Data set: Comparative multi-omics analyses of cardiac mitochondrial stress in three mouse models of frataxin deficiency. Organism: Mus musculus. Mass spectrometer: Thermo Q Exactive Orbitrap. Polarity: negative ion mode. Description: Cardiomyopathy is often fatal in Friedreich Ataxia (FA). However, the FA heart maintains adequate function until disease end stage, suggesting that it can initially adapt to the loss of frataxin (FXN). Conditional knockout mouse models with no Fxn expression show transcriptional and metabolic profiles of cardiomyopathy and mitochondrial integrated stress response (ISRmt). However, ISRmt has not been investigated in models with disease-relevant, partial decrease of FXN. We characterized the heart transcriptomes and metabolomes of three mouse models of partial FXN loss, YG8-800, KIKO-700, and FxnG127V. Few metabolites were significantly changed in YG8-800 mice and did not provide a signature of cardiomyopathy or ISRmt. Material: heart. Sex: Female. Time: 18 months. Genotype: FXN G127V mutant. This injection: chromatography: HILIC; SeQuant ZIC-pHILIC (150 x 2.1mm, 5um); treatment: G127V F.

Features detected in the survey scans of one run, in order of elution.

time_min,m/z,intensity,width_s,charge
1.99,361.132,3.5e4,7,-
2.01,279.127,1.4e5,10,1
2.01,301.217,5.6e4,12,-
2.01,379.076,3.4e4,9,-
2.01,127.076,2.1e4,9,-
2.01,295.137,1.8e4,6,-
2.03,571.334,5.2e4,9,-
2.03,154.026,5.0e4,54,-
2.03,269.248,4.9e4,19,-
2.03,212.075,2.4e4,6,-
2.03,205.025,2.2e4,165,-
2.03,114.030,2.1e4,57,-
2.03,187.072,1.8e4,38,-
2.05,288.997,4.2e4,7,-
2.05,157.014,1.5e4,9,-
2.07,275.201,9.8e4,12,1
2.07,253.145,2.5e4,7,-
2.07,112.055,2.4e4,59,-
2.07,281.122,1.7e4,6,-
2.07,136.051,1.7e4,27,-
2.09,253.217,1.7e5,20,1
2.09,255.106,1.5e5,10,1
2.09,368.175,1.4e5,11,1
2.09,281.143,1.1e5,9,-
2.09,367.233,9.0e4,11,-
2.09,341.155,8.9e4,10,-
2.09,447.134,4.7e4,14,-
2.09,343.153,3.4e4,10,-
2.09,112.988,2.8e4,16,-
2.09,103.004,1.8e4,12,-
2.09,154.993,1.6e4,12,-
2.11,249.186,1.7e5,11,1
2.11,146.987,6.2e4,7,-
2.11,291.160,3.3e4,7,-
2.11,315.064,3.1e4,6,-
2.11,184.984,2.7e4,6,-
2.11,291.196,2.0e4,7,-
2.11,777.411,2.0e4,12,-
2.13,274.980,1.2e5,7,-
2.13,297.243,1.2e5,16,-
2.13,293.212,8.0e4,15,1
2.13,229.181,4.0e4,11,-
2.13,271.192,3.1e4,7,-
2.13,294.982,3.1e4,6,-
2.13,319.228,2.8e4,10,-
2.13,112.048,2.2e4,33,-
2.13,128.039,2.2e4,37,-
2.15,247.170,5.2e4,11,-
2.15,482.348,3.7e4,18,-
2.15,733.386,2.6e4,9,-
2.15,135.056,1.6e4,15,-
2.17,295.228,1.7e5,15,1
2.17,213.186,6.2e4,15,-
2.17,177.165,3.5e4,10,-
2.17,211.170,3.5e4,13,-
2.17,272.096,3.5e4,16,-
2.17,173.025,3.4e4,5,-
2.17,689.359,3.3e4,14,-
2.17,605.339,2.8e4,11,-
2.17,309.192,2.3e4,7,-
2.17,114.002,2.2e4,333,-
2.17,184.938,1.5e4,16,-
2.19,243.196,1.7e5,13,1
2.19,319.158,4.0e4,8,-
2.19,645.333,3.4e4,11,-
2.19,484.364,2.6e4,14,-
2.19,102.038,2.5e4,58,-
2.19,458.349,2.2e4,15,-
2.19,132.038,2.1e4,60,-
2.19,186.041,2.1e4,166,-
2.19,298.247,2.0e4,12,-
2.19,146.013,1.8e4,15,-
2.19,152.072,1.7e4,20,-
2.22,221.155,9.7e4,10,-
2.22,149.988,7.9e4,34,-
2.22,582.377,6.3e4,21,1
2.22,165.055,5.4e4,13,-
2.22,601.307,4.2e4,13,-
2.22,265.181,3.7e4,18,-
2.22,112.048,2.7e4,249,-
2.22,255.197,2.2e4,9,-
2.22,107.025,2.1e4,48,-
2.22,381.184,2.0e4,9,-
2.22,193.087,1.9e4,8,-
2.22,309.207,1.8e4,10,-
2.24,578.346,6.1e4,22,1
2.24,311.223,5.5e4,14,-
2.24,294.179,2.3e4,9,-
2.24,195.102,2.0e4,6,-
2.24,243.160,1.8e4,9,-
2.26,271.228,7.6e4,15,-
2.26,274.112,5.1e4,9,-
2.26,517.286,5.0e4,11,-
2.26,561.312,4.7e4,13,-
2.26,227.165,3.1e4,13,-
2.26,295.122,2.2e4,9,-
2.26,408.202,2.1e4,9,-
2.26,401.041,2.0e4,6,-
2.26,163.999,1.6e4,10,-
2.26,191.010,1.6e4,35,-
